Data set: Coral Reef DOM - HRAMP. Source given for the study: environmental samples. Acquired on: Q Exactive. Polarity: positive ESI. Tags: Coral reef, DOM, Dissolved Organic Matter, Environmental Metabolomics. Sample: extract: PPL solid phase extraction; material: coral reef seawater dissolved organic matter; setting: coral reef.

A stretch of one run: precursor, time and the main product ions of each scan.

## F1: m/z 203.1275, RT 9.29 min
79.054 ... 8
81.070 ... 6
83.049 ... 2
83.086 ... 20
91.054 ... 2
93.070 ... 7
97.101 ... 81
107.086 ... 29
109.101 ... 2
111.080 ... 3
117.070 ... 2
125.096 ... 100
135.080 ... 20
143.085 ... 2
143.107 ... 1
153.091 ... 15
157.122 ... 7
171.102 ... 3
185.117 ... 2
189.112 ... 3
203.128 ... 31

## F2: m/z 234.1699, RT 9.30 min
79.055 ... 1
83.086 ... 5
93.070 ... 2
97.101 ... 24
107.086 ... 11
125.096 ... 39
135.080 ... 11
147.118 ... 1
150.128 ... 7
153.091 ... 11
157.122 ... 7
160.111 ... 4
174.100 ... 1
174.136 ... 2
185.117 ... 6
192.138 ... 2
193.122 ... 5
203.128 ... 100
204.066 ... 7
210.933 ... 1
217.144 ... 7
219.090 ... 2

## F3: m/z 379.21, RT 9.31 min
93.070 ... 13
95.049 ... 14
95.086 ... 16
107.085 ... 18
109.065 ... 15
119.086 ... 16
133.101 ... 13
145.101 ... 16
159.117 ... 14
161.096 ... 14
161.133 ... 36
171.117 ... 17
199.111 ... 17
241.122 ... 13
241.159 ... 15
269.153 ... 18
287.163 ... 14
301.180 ... 22
329.174 ... 20
347.184 ... 29
361.203 ... 19
379.210 ... 100

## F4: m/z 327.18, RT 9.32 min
98.984 ... 100
174.992 ... 17
251.000 ... 3
327.178 ... 60

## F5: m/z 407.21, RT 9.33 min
81.070 ... 8
95.086 ... 7
107.086 ... 10
119.086 ... 12
133.101 ... 11
135.080 ... 9
145.101 ... 10
147.117 ... 8
149.096 ... 7
159.117 ... 8
173.133 ... 7
223.148 ... 9
227.107 ... 8
269.153 ... 8
283.169 ... 8
297.148 ... 8
311.163 ... 9
329.175 ... 10
347.185 ... 8
375.176 ... 13
389.193 ... 8
407.204 ... 100

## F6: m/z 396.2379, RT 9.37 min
81.070 ... 6
93.070 ... 8
125.060 ... 6
135.117 ... 10
147.117 ... 10
153.091 ... 12
161.133 ... 5
195.138 ... 6
209.154 ... 22
217.123 ... 7
255.174 ... 6
273.185 ... 16
283.169 ... 10
291.195 ... 19
301.179 ... 25
319.153 ... 5
319.190 ... 14
329.174 ... 9
347.186 ... 100
361.202 ... 9
365.196 ... 12
379.213 ... 49

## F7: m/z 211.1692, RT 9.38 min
81.070 ... 50
83.086 ... 35
91.054 ... 13
93.070 ... 24
95.086 ... 100
97.065 ... 15
97.101 ... 27
105.070 ... 15
107.086 ... 17
109.101 ... 60
111.080 ... 12
119.086 ... 37
121.101 ... 11
133.101 ... 34
135.117 ... 10
137.096 ... 14
147.117 ... 14
149.133 ... 12
151.148 ... 15
175.148 ... 67
193.159 ... 29
211.169 ... 17

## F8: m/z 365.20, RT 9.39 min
93.070 ... 61
95.086 ... 58
105.070 ... 65
107.086 ... 66
119.086 ... 69
121.101 ... 54
131.086 ... 51
135.081 ... 54
145.101 ... 53
157.101 ... 64
159.117 ... 62
171.117 ... 59
173.132 ... 51
213.128 ... 67
241.122 ... 54
255.138 ... 69
273.147 ... 62
305.173 ... 63
315.159 ... 74
333.168 ... 100
347.189 ... 70
347.219 ... 72

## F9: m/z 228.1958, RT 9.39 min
81.070 ... 40
83.086 ... 39
93.070 ... 12
95.086 ... 100
97.065 ... 9
97.101 ... 29
105.070 ... 7
107.086 ... 8
109.101 ... 67
111.080 ... 12
119.086 ... 20
123.117 ... 8
133.101 ... 23
135.117 ... 8
137.096 ... 10
147.117 ... 13
149.133 ... 8
151.148 ... 13
175.148 ... 77
193.159 ... 33
211.169 ... 11
228.196 ... 14

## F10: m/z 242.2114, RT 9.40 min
79.054 ... 3
81.070 ... 14
83.086 ... 9
91.054 ... 4
93.070 ... 9
95.086 ... 24
97.065 ... 3
97.101 ... 4
100.076 ... 3
105.070 ... 4
107.086 ... 4
109.101 ... 15
111.080 ... 4
119.086 ... 7
133.101 ... 8
147.117 ... 5
175.148 ... 12
192.175 ... 4
193.159 ... 4
210.185 ... 29
225.185 ... 9
242.212 ... 100

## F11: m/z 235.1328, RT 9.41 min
105.070 ... 6
107.086 ... 4
119.086 ... 9
123.080 ... 3
133.101 ... 8
143.086 ... 5
147.117 ... 8
151.075 ... 5
157.101 ... 6
159.117 ... 5
161.060 ... 5
161.096 ... 12
161.132 ... 5
175.076 ... 5
175.112 ... 19
175.148 ... 5
179.070 ... 72
189.127 ... 8
203.107 ... 8
217.123 ... 14
217.157 ... 5
235.133 ... 100

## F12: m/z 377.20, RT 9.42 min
81.070 ... 47
105.070 ... 49
107.086 ... 61
109.101 ... 49
119.086 ... 54
121.101 ... 46
131.086 ... 45
133.101 ... 45
145.101 ... 45
157.101 ... 50
159.117 ... 62
161.096 ... 42
171.117 ... 46
225.128 ... 49
253.158 ... 46
257.154 ... 65
285.148 ... 75
299.163 ... 66
317.174 ... 47
327.159 ... 54
345.168 ... 100
359.184 ... 63

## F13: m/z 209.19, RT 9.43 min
81.070 ... 5
83.086 ... 15
84.960 ... 6
85.101 ... 11
93.070 ... 7
95.086 ... 27
97.065 ... 6
107.086 ... 18
109.101 ... 15
111.081 ... 8
121.101 ... 15
125.096 ... 35
135.081 ... 7
135.117 ... 30
149.096 ... 6
149.133 ... 5
150.066 ... 4
151.148 ... 4
153.127 ... 56
167.143 ... 10
191.179 ... 7
209.190 ... 100

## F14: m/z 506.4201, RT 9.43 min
81.070 ... 3
84.081 ... 7
91.054 ... 1
93.070 ... 3
95.085 ... 1
105.070 ... 1
107.085 ... 3
109.101 ... 1
133.101 ... 1
135.080 ... 1
250.217 ... 1
273.112 ... 1
280.226 ... 3
318.279 ... 2
334.309 ... 2
360.326 ... 3
362.306 ... 7
452.389 ... 6
470.399 ... 22
474.319 ... 3
488.410 ... 95
506.419 ... 100

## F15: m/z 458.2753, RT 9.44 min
81.070 ... 3
88.022 ... 37
93.070 ... 2
107.086 ... 4
116.053 ... 83
119.086 ... 4
121.101 ... 2
131.086 ... 2
148.025 ... 5
150.041 ... 2
271.132 ... 2
285.151 ... 3
289.145 ... 3
313.179 ... 2
345.209 ... 4
349.166 ... 5
363.181 ... 2
391.215 ... 5
409.188 ... 4
417.188 ... 4
447.348 ... 4
458.278 ... 100

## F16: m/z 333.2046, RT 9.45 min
81.070 ... 4
93.070 ... 5
95.085 ... 5
105.070 ... 5
107.085 ... 5
109.101 ... 4
119.086 ... 6
121.101 ... 6
145.101 ... 6
157.101 ... 4
171.117 ... 5
173.133 ... 4
185.132 ... 5
213.128 ... 6
252.131 ... 6
273.150 ... 5
283.168 ... 5
287.200 ... 5
301.142 ... 4
301.179 ... 5
315.195 ... 6
333.204 ... 100

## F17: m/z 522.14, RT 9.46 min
75.044 ... 1
93.010 ... 100
95.007 ... 31
95.086 ... 1
113.059 ... 1
131.085 ... 1
149.037 ... 3
151.052 ... 26
153.049 ... 8
185.013 ... 19
187.010 ... 17
205.021 ... 1
209.095 ... 4
241.040 ... 6
243.034 ... 4
243.056 ... 3
245.052 ... 3
297.023 ... 1
337.056 ... 2
447.345 ... 5
448.350 ... 2
505.109 ... 2

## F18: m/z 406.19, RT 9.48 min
81.070 ... 1
93.070 ... 1
95.049 ... 2
95.086 ... 1
97.065 ... 1
107.086 ... 2
109.065 ... 1
119.085 ... 1
135.080 ... 1
145.101 ... 1
149.096 ... 1
151.075 ... 1
159.081 ... 1
173.096 ... 1
329.175 ... 3
334.235 ... 100
370.212 ... 11
389.195 ... 3
406.184 ... 17

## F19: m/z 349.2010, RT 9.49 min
81.070 ... 21
93.070 ... 15
95.086 ... 17
105.070 ... 16
107.086 ... 66
109.065 ... 15
119.086 ... 20
121.101 ... 17
125.096 ... 33
133.101 ... 16
145.101 ... 20
147.117 ... 16
159.117 ... 18
161.097 ... 18
173.132 ... 15
257.153 ... 17
271.169 ... 25
289.180 ... 15
299.163 ... 20
317.174 ... 29
331.190 ... 15
349.199 ... 100

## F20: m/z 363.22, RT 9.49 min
93.070 ... 16
95.086 ... 18
105.070 ... 17
109.065 ... 18
119.086 ... 21
123.080 ... 16
133.101 ... 20
145.101 ... 16
157.102 ... 21
171.117 ... 18
173.133 ... 16
197.132 ... 18
199.112 ... 22
217.123 ... 18
229.123 ... 18
285.184 ... 17
313.142 ... 23
313.178 ... 19
331.152 ... 29
331.190 ... 19
345.205 ... 23
363.216 ... 100

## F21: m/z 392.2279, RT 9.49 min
83.049 ... 6
95.086 ... 2
97.065 ... 6
111.044 ... 53
115.075 ... 26
129.055 ... 15
143.070 ... 53
149.023 ... 5
150.027 ... 2
161.081 ... 36
183.102 ... 11
215.128 ... 100
325.167 ... 2
361.187 ... 6

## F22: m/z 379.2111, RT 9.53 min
81.070 ... 15
95.085 ... 14
107.086 ... 22
109.101 ... 13
119.085 ... 20
121.101 ... 15
123.117 ... 14
145.101 ... 15
159.117 ... 18
161.133 ... 26
171.118 ... 15
199.112 ... 17
219.138 ... 14
227.143 ... 15
241.159 ... 14
269.153 ... 24
287.164 ... 22
301.179 ... 27
329.174 ... 20
347.185 ... 29
361.202 ... 19
379.210 ... 100

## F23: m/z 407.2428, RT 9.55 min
81.070 ... 29
93.070 ... 42
95.049 ... 16
95.086 ... 40
105.070 ... 21
107.086 ... 22
109.065 ... 15
109.101 ... 26
119.086 ... 20
121.101 ... 58
135.117 ... 19
137.096 ... 100
145.101 ... 24
147.044 ... 16
163.112 ... 23
169.101 ... 16
173.096 ... 20
179.070 ... 16
215.107 ... 17
247.131 ... 19
375.179 ... 33
407.243 ... 50

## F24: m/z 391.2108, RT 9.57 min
81.070 ... 10
93.070 ... 8
95.086 ... 9
107.086 ... 14
109.065 ... 8
119.086 ... 9
123.080 ... 8
133.101 ... 9
143.086 ... 8
145.101 ... 12
149.023 ... 97
157.101 ... 11
159.117 ... 9
167.034 ... 12
211.148 ... 10
239.144 ... 8
299.164 ... 8
313.179 ... 13
341.175 ... 9
359.184 ... 16
373.200 ... 10
391.208 ... 100

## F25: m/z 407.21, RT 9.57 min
81.070 ... 59
93.070 ... 71
95.049 ... 45
95.086 ... 65
105.070 ... 39
107.086 ... 47
109.101 ... 63
119.086 ... 54
121.101 ... 73
135.080 ... 37
137.096 ... 100
145.101 ... 52
147.117 ... 43
159.117 ... 43
163.112 ... 38
173.097 ... 41
185.133 ... 44
227.143 ... 45
297.148 ... 49
329.175 ... 41
347.186 ... 42
375.178 ... 98

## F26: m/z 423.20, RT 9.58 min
81.070 ... 53
93.070 ... 59
95.049 ... 52
95.086 ... 70
105.070 ... 59
107.086 ... 100
109.101 ... 60
119.086 ... 59
121.065 ... 51
121.101 ... 80
133.101 ... 68
145.101 ... 71
157.102 ... 65
159.117 ... 58
161.096 ... 62
173.096 ... 69
225.128 ... 54
229.122 ... 54
313.142 ... 53
313.178 ... 59
327.195 ... 56
391.171 ... 80

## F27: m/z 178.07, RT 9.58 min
91.054 ... 3
119.049 ... 11
136.022 ... 1
150.027 ... 1
162.037 ... 1
163.045 ... 7
178.069 ... 100

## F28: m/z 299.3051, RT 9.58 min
81.070 ... 2
85.102 ... 1
93.070 ... 1
95.086 ... 4
107.086 ... 1
109.065 ... 1
109.101 ... 6
119.086 ... 1
121.101 ... 1
133.101 ... 1
157.102 ... 1
161.133 ... 1
171.117 ... 1
173.118 ... 2
189.127 ... 1
211.205 ... 2
217.123 ... 1
221.154 ... 1
268.263 ... 100
281.268 ... 1
282.279 ... 14
299.305 ... 35

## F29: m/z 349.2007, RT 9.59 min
81.070 ... 15
95.086 ... 21
105.070 ... 16
107.086 ... 23
109.101 ... 15
119.086 ... 22
121.101 ... 18
133.102 ... 18
135.081 ... 18
145.101 ... 21
147.117 ... 19
159.117 ... 17
171.116 ... 16
220.178 ... 17
257.154 ... 17
271.168 ... 18
285.185 ... 17
299.163 ... 16
299.200 ... 16
317.174 ... 30
331.190 ... 20
349.199 ... 100

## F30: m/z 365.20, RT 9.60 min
95.086 ... 76
105.070 ... 65
107.085 ... 82
119.086 ... 90
131.085 ... 59
133.101 ... 73
143.086 ... 66
145.101 ... 61
147.117 ... 77
157.101 ... 69
159.117 ... 76
171.117 ... 66
217.122 ... 61
227.143 ... 73
255.140 ... 89
273.147 ... 59
287.164 ... 73
315.158 ... 65
315.195 ... 73
333.168 ... 100
347.186 ... 67
347.222 ... 58

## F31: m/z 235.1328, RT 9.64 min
95.086 ... 5
105.070 ... 5
107.086 ... 6
119.086 ... 10
121.101 ... 5
133.101 ... 10
147.080 ... 5
147.117 ... 7
157.101 ... 7
159.117 ... 9
161.060 ... 9
161.097 ... 7
161.133 ... 11
175.076 ... 5
175.112 ... 20
175.148 ... 8
179.070 ... 10
189.129 ... 6
203.107 ... 11
217.123 ... 7
217.158 ... 6
235.133 ... 100

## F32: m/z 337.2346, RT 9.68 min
81.070 ... 4
95.086 ... 4
105.070 ... 3
107.086 ... 5
109.101 ... 5
119.086 ... 4
121.101 ... 5
127.037 ... 6
133.101 ... 3
145.101 ... 4
157.102 ... 4
159.117 ... 4
175.112 ... 4
199.112 ... 4
217.122 ... 3
245.153 ... 3
259.169 ... 4
287.164 ... 4
305.137 ... 3
305.174 ... 4
319.190 ... 4
337.235 ... 100

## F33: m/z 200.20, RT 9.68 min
83.086 ... 3
84.089 ... 3
85.101 ... 3
101.084 ... 1
111.117 ... 35
112.120 ... 66
114.091 ... 3
129.115 ... 1
130.122 ... 1
144.138 ... 2
158.154 ... 3
200.201 ... 100

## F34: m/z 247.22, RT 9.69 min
107.060 ... 2
119.086 ... 2
124.087 ... 98
131.086 ... 2
145.101 ... 3
148.087 ... 3
159.081 ... 1
159.117 ... 3
163.125 ... 9
165.114 ... 2
173.097 ... 2
173.133 ... 3
177.091 ... 1
187.112 ... 3
187.148 ... 3
189.055 ... 5
189.113 ... 1
206.140 ... 2
215.107 ... 2
215.144 ... 1
229.159 ... 2
247.219 ... 100

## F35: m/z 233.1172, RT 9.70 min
117.070 ... 8
121.065 ... 4
145.101 ... 31
155.086 ... 6
173.096 ... 100
177.091 ... 31
177.146 ... 1
205.122 ... 15
233.117 ... 45

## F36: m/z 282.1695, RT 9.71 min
117.070 ... 2
145.101 ... 28
173.096 ... 29
177.091 ... 12
205.122 ... 100
233.117 ... 76
251.128 ... 1
265.143 ... 5
282.170 ... 2

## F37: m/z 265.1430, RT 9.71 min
91.054 ... 1
117.070 ... 8
121.065 ... 3
145.101 ... 86
155.086 ... 2
173.096 ... 55
177.091 ... 32
205.122 ... 100
233.117 ... 44

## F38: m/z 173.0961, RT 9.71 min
91.054 ... 6
100.112 ... 1
105.070 ... 3
115.054 ... 3
117.070 ... 100
122.020 ... 2
129.070 ... 2
130.078 ... 3
131.086 ... 5
143.085 ... 3
145.064 ... 2
145.101 ... 25
150.014 ... 3
153.071 ... 2
154.046 ... 1
155.086 ... 11
158.073 ... 1
158.097 ... 4
173.096 ... 80

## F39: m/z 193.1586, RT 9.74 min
79.054 ... 3
81.070 ... 8
91.054 ... 11
93.070 ... 71
95.086 ... 11
105.070 ... 11
107.086 ... 48
109.065 ... 3
109.101 ... 5
119.086 ... 27
120.052 ... 4
123.117 ... 7
133.101 ... 25
135.081 ... 4
135.117 ... 100
137.096 ... 3
147.117 ... 5
154.047 ... 6
161.054 ... 4
170.060 ... 5
175.148 ... 23
193.159 ... 8

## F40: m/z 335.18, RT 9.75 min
95.086 ... 9
105.070 ... 9
107.086 ... 10
119.086 ... 8
121.101 ... 8
133.101 ... 10
145.101 ... 8
159.117 ... 11
171.117 ... 8
173.097 ... 8
173.132 ... 10
197.133 ... 10
201.127 ... 7
215.144 ... 9
243.138 ... 9
257.153 ... 10
275.164 ... 8
285.185 ... 7
303.158 ... 13
303.195 ... 10
317.211 ... 13
335.183 ... 100

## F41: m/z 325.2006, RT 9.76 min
93.070 ... 16
95.086 ... 20
107.086 ... 23
109.065 ... 19
111.080 ... 15
119.086 ... 23
121.101 ... 16
133.101 ... 15
145.101 ... 24
163.112 ... 17
173.133 ... 17
187.111 ... 15
191.107 ... 16
209.117 ... 100
237.112 ... 67
247.171 ... 18
265.180 ... 26
275.200 ... 16
279.196 ... 18
293.176 ... 31
307.190 ... 47
325.201 ... 56

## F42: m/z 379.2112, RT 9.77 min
81.070 ... 9
93.070 ... 9
95.086 ... 9
107.086 ... 10
109.101 ... 8
119.086 ... 11
121.101 ... 10
131.085 ... 9
133.101 ... 10
135.081 ... 9
145.102 ... 10
159.117 ... 10
161.132 ... 10
185.133 ... 9
241.159 ... 9
269.153 ... 10
287.163 ... 11
301.180 ... 15
329.174 ... 12
347.184 ... 21
361.202 ... 10
379.212 ... 100

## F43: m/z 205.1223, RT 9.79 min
81.070 ... 2
91.054 ... 3
93.070 ... 2
95.086 ... 2
105.070 ... 3
107.086 ... 2
117.070 ... 16
119.085 ... 3
121.065 ... 2
121.101 ... 2
131.085 ... 4
135.080 ... 2
145.101 ... 100
149.024 ... 2
159.117 ... 3
163.111 ... 2
173.096 ... 2
177.091 ... 4
187.112 ... 4
187.149 ... 2
205.122 ... 17

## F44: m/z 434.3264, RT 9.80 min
93.070 ... 4
112.112 ... 100
133.101 ... 2
177.128 ... 4
307.190 ... 2
398.307 ... 3
416.316 ... 25
434.327 ... 65

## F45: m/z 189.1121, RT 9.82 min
83.049 ... 11
91.054 ... 2
101.060 ... 92
105.070 ... 3
111.044 ... 97
119.085 ... 5
129.055 ... 100
133.101 ... 4
145.101 ... 1
147.065 ... 57
147.117 ... 3
148.087 ... 1
161.096 ... 3
161.116 ... 1
161.132 ... 2
171.102 ... 3
171.117 ... 4
174.087 ... 4
189.112 ... 10

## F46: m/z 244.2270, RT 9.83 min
81.070 ... 13
83.086 ... 12
85.101 ... 20
91.054 ... 2
95.086 ... 35
97.065 ... 1
97.101 ... 7
107.967 ... 5
109.101 ... 19
123.117 ... 6
134.105 ... 2
152.116 ... 3
165.164 ... 3
180.110 ... 5
183.174 ... 15
188.071 ... 3
226.217 ... 26
227.201 ... 96
244.227 ... 100

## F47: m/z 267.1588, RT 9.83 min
81.070 ... 3
95.085 ... 3
98.984 ... 10
105.070 ... 6
109.101 ... 3
119.086 ... 8
121.101 ... 3
131.070 ... 17
133.101 ... 11
137.096 ... 4
147.117 ... 10
161.096 ... 10
165.091 ... 4
175.112 ... 100
179.143 ... 4
189.128 ... 3
193.122 ... 22
203.106 ... 4
207.138 ... 23
235.133 ... 87
253.144 ... 12
267.158 ... 22

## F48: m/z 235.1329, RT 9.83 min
81.070 ... 10
93.070 ... 7
95.086 ... 7
105.034 ... 8
105.070 ... 10
107.086 ... 13
119.086 ... 16
121.101 ... 7
133.101 ... 15
143.086 ... 10
147.117 ... 10
157.101 ... 12
159.117 ... 24
161.096 ... 18
161.133 ... 10
175.112 ... 100
175.147 ... 10
179.070 ... 25
199.148 ... 8
203.107 ... 14
217.159 ... 9
235.133 ... 55

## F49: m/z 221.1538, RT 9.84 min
81.070 ... 5
85.065 ... 25
105.070 ... 6
107.086 ... 7
109.065 ... 8
109.101 ... 100
119.086 ... 6
121.101 ... 11
127.112 ... 5
133.101 ... 5
136.089 ... 4
145.101 ... 7
147.117 ... 8
161.096 ... 7
161.133 ... 8
163.112 ... 20
165.074 ... 4
175.148 ... 3
189.092 ... 3
203.126 ... 12
203.144 ... 4
221.154 ... 22

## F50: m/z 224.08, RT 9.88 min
93.070 ... 14
113.964 ... 16
149.023 ... 19
150.027 ... 35
155.975 ... 31
156.983 ... 14
159.969 ... 13
164.115 ... 33
165.054 ... 14
168.021 ... 19
168.102 ... 20
171.080 ... 23
172.088 ... 13
174.091 ... 31
177.957 ... 20
182.037 ... 41
183.102 ... 65
187.099 ... 80
188.107 ... 100
189.115 ... 19
200.972 ... 23
207.057 ... 43

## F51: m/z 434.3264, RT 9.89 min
81.070 ... 2
91.054 ... 2
93.070 ... 6
95.086 ... 2
107.086 ... 1
112.112 ... 100
131.085 ... 1
133.101 ... 1
142.123 ... 2
159.117 ... 1
164.144 ... 3
177.127 ... 5
248.202 ... 2
266.212 ... 3
284.223 ... 1
398.305 ... 13
416.316 ... 51
434.327 ... 92

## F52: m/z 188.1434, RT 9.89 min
106.065 ... 2
117.057 ... 1
118.065 ... 2
130.065 ... 1
131.073 ... 1
132.081 ... 22
144.081 ... 2
145.089 ... 3
146.096 ... 20
158.097 ... 3
159.104 ... 3
160.112 ... 2
173.084 ... 1
173.120 ... 2
188.143 ... 100

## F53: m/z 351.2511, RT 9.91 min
81.070 ... 3
95.085 ... 3
107.086 ... 4
109.065 ... 2
109.101 ... 2
119.086 ... 3
121.101 ... 3
133.101 ... 4
145.101 ... 2
157.101 ... 2
159.117 ... 3
173.132 ... 2
199.112 ... 2
217.123 ... 2
259.169 ... 3
273.184 ... 3
287.163 ... 2
301.179 ... 4
319.153 ... 3
319.190 ... 4
333.205 ... 3
351.251 ... 100

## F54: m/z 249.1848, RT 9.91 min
81.070 ... 4
95.086 ... 7
107.086 ... 9
109.101 ... 5
119.086 ... 4
121.101 ... 6
133.101 ... 11
135.117 ... 3
147.117 ... 11
161.133 ... 8
163.148 ... 14
165.128 ... 7
171.117 ... 7
173.132 ... 11
177.164 ... 8
189.164 ... 12
203.180 ... 14
207.174 ... 9
213.164 ... 38
221.190 ... 7
231.174 ... 22
249.185 ... 100

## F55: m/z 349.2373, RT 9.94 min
81.070 ... 17
95.086 ... 21
105.070 ... 13
107.086 ... 14
109.101 ... 15
119.086 ... 19
121.101 ... 14
133.101 ... 24
147.117 ... 12
151.075 ... 15
173.133 ... 13
189.128 ... 21
201.128 ... 17
215.144 ... 12
219.138 ... 15
243.138 ... 16
243.174 ... 13
261.148 ... 19
285.185 ... 20
299.200 ... 14
331.227 ... 23
349.237 ... 100

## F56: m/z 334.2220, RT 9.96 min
81.070 ... 4
83.049 ... 10
83.086 ... 7
97.065 ... 8
97.101 ... 27
101.060 ... 9
107.086 ... 4
111.044 ... 100
115.075 ... 58
125.096 ... 45
129.055 ... 29
143.070 ... 79
143.107 ... 4
147.066 ... 8
157.122 ... 41
161.081 ... 55
253.144 ... 12
267.159 ... 11
271.154 ... 4
293.173 ... 6
303.180 ... 27
317.198 ... 5

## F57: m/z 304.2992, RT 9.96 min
91.054 ... 43
212.237 ... 26
304.299 ... 100

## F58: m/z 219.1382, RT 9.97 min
81.070 ... 5
82.945 ... 8
89.060 ... 6
105.070 ... 10
107.086 ... 8
117.070 ... 7
119.086 ... 10
121.101 ... 7
131.086 ... 11
133.101 ... 12
135.080 ... 10
145.101 ... 21
159.080 ... 6
159.117 ... 28
161.133 ... 15
163.075 ... 53
173.133 ... 11
175.148 ... 8
187.111 ... 9
201.128 ... 9
201.163 ... 16
219.138 ... 100

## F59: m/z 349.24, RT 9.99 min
81.070 ... 5
93.070 ... 5
95.086 ... 6
107.086 ... 9
109.101 ... 5
119.086 ... 7
123.080 ... 5
129.091 ... 7
133.101 ... 7
135.080 ... 6
147.117 ... 5
171.117 ... 5
215.143 ... 5
225.164 ... 5
257.153 ... 5
271.169 ... 5
285.184 ... 12
299.200 ... 7
308.219 ... 6
317.174 ... 6
317.211 ... 5
349.236 ... 100

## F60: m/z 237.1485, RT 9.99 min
81.070 ... 28
83.086 ... 47
93.070 ... 30
95.086 ... 41
107.086 ... 40
109.101 ... 27
119.086 ... 25
121.101 ... 56
125.060 ... 30
133.101 ... 19
135.080 ... 19
135.117 ... 27
145.101 ... 34
153.091 ... 31
159.117 ... 36
161.133 ... 24
163.112 ... 30
177.128 ... 38
181.122 ... 100
205.122 ... 28
219.139 ... 22
237.149 ... 96
